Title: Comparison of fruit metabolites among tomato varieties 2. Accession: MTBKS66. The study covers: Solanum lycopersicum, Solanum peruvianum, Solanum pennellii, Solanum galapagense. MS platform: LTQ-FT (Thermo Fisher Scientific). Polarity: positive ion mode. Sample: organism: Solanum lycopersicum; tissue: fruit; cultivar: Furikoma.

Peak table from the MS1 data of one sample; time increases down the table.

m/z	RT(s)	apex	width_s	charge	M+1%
266.232	805	2.2e4	23	-	-
142.097	809	2.5e4	18	-	-
810.446	812	6.1e3	51	-	-
383.144	814	4.9e4	9	-	-
298.114	814	2.1e4	14	-	-
177.100	816	9.2e3	11	-	-
207.050	816	8.3e3	11	-	-
631.198	818	2.0e4	7	-	-
198.185	818	1.6e4	37	-	-
811.380	819	6.6e3	27	-	-
249.206	821	3.3e4	34	-	-
143.118	821	9.6e3	22	-	-
664.171	823	2.1e4	11	-	-
332.589	823	9.1e3	8	-	-
812.420	825	7.4e3	17	-	-
294.264	829	2.1e4	26	-	-
1118.721	829	1.9e4	31	-	-
377.041	831	5.3e4	76	-	-
810.397	831	3.4e4	21	-	-
376.042	831	2.5e4	26	-	-
381.035	831	2.0e4	113	-	-
224.186	833	1.0e4	78	-	-
470.356	833	6.7e3	17	-	-
249.206	835	3.2e4	11	-	-
376.045	835	8.9e3	20	-	-
625.275	835	7.0e3	11	-	-
379.038	836	5.4e4	61	-	-
266.232	836	2.7e4	31	-	-
810.934	836	9.9e3	24	-	-
224.012	836	3.6e3	19	-	-
252.217	838	1.0e4	56	-	-
142.097	840	3.0e4	33	-	-
207.159	840	1.1e4	30	-	-
539.629	840	9.1e3	11	-	-
235.183	840	6.5e3	15	-	-
1123.676	840	6.0e3	19	-	-
195.088	842	1.1e4	9	-	-
199.029	842	7.3e3	24	-	-
607.259	844	3.3e4	9	-	-
208.116	846	4.4e4	5	-	-
